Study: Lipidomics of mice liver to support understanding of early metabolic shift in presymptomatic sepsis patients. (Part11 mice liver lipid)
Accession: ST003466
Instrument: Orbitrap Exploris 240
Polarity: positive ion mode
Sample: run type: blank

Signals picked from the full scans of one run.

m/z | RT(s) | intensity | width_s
751.555 | 797 | 8.8e5 | 6
836.115 | 797 | 7.7e5 | 4
805.096 | 797 | 6.9e5 | 11
828.857 | 797 | 6.5e5 | 7
796.086 | 797 | 6.2e5 | 9
779.242 | 797 | 6.1e5 | 9
915.678 | 797 | 5.9e5 | 5
768.009 | 797 | 5.9e5 | 3
763.563 | 797 | 5.9e5 | 7
892.661 | 797 | 5.8e5 | 13
841.618 | 797 | 5.4e5 | 8
783.452 | 797 | 5.2e5 | 6
785.689 | 797 | 5.2e5 | 6
745.107 | 797 | 5.2e5 | 7
827.233 | 797 | 5.0e5 | 5
835.989 | 797 | 5.0e5 | 9
762.895 | 797 | 5.0e5 | 7
890.652 | 797 | 4.9e5 | 9
797.714 | 797 | 4.7e5 | 9
772.902 | 797 | 4.6e5 | 5
839.741 | 797 | 4.5e5 | 6
868.638 | 797 | 4.4e5 | 9
788.955 | 797 | 4.2e5 | 12
821.727 | 797 | 4.1e5 | 7
869.647 | 797 | 4.1e5 | 18
803.337 | 797 | 4.0e5 | 4
865.635 | 797 | 4.0e5 | 14
854.626 | 797 | 4.0e5 | 10
843.618 | 797 | 3.8e5 | 8
854.376 | 797 | 3.8e5 | 7
760.225 | 797 | 3.6e5 | 12
756.894 | 797 | 3.4e5 | 6
745.436 | 797 | 3.3e5 | 5
536.613 | 797 | 2.1e6 | 4
764.568 | 797 | 1.0e6 | 10
832.487 | 797 | 8.1e5 | 3
850.748 | 797 | 7.9e5 | 5
779.455 | 797 | 7.0e5 | 6
825.231 | 797 | 6.8e5 | 6
823.477 | 797 | 6.7e5 | 8
776.074 | 797 | 6.3e5 | 5
792.332 | 797 | 6.1e5 | 7
746.554 | 797 | 5.9e5 | 7
837.617 | 797 | 5.8e5 | 14
927.489 | 797 | 5.4e5 | 5
735.542 | 797 | 5.3e5 | 8
745.215 | 797 | 5.3e5 | 9
823.727 | 797 | 5.2e5 | 5
774.460 | 797 | 5.1e5 | 7
805.216 | 797 | 5.1e5 | 7
821.480 | 797 | 5.1e5 | 10
830.734 | 797 | 4.9e5 | 8
843.370 | 797 | 4.7e5 | 7
769.346 | 797 | 4.7e5 | 7
785.915 | 797 | 4.5e5 | 5
763.117 | 797 | 4.5e5 | 9
756.668 | 797 | 4.4e5 | 9
1154.854 | 797 | 4.4e5 | 7
740.217 | 797 | 4.4e5 | 13
786.579 | 797 | 4.3e5 | 16
763.440 | 797 | 4.1e5 | 8
785.203 | 797 | 3.8e5 | 11
777.948 | 797 | 3.7e5 | 8
780.908 | 797 | 3.6e5 | 5
756.445 | 797 | 3.5e5 | 7
752.058 | 797 | 3.2e5 | 5
777.574 | 798 | 7.9e5 | 9
830.610 | 798 | 7.5e5 | 12
785.079 | 798 | 7.0e5 | 4
814.223 | 798 | 7.0e5 | 7
758.225 | 798 | 6.6e5 | 9
799.713 | 798 | 6.4e5 | 7
792.086 | 798 | 6.1e5 | 7
819.483 | 798 | 6.0e5 | 7
803.470 | 798 | 6.0e5 | 11
788.701 | 798 | 5.8e5 | 10
823.605 | 798 | 5.6e5 | 10
774.237 | 798 | 5.5e5 | 7
823.355 | 798 | 5.4e5 | 8
772.446 | 798 | 5.4e5 | 9
793.584 | 798 | 5.4e5 | 12
790.457 | 798 | 5.3e5 | 7
863.257 | 798 | 5.2e5 | 5
748.440 | 798 | 5.1e5 | 10
834.237 | 798 | 5.1e5 | 9
758.003 | 798 | 5.1e5 | 9
845.242 | 798 | 5.1e5 | 3
783.204 | 798 | 5.1e5 | 7
792.459 | 798 | 5.0e5 | 11
861.631 | 798 | 4.9e5 | 12
771.011 | 798 | 4.9e5 | 4
753.222 | 798 | 4.7e5 | 5
814.100 | 798 | 4.7e5 | 10
770.902 | 798 | 4.6e5 | 6
784.243 | 798 | 4.5e5 | 7
743.770 | 798 | 4.5e5 | 5
727.540 | 798 | 4.4e5 | 12
1155.105 | 798 | 4.4e5 | 9
741.548 | 798 | 4.4e5 | 15
803.215 | 798 | 4.4e5 | 8
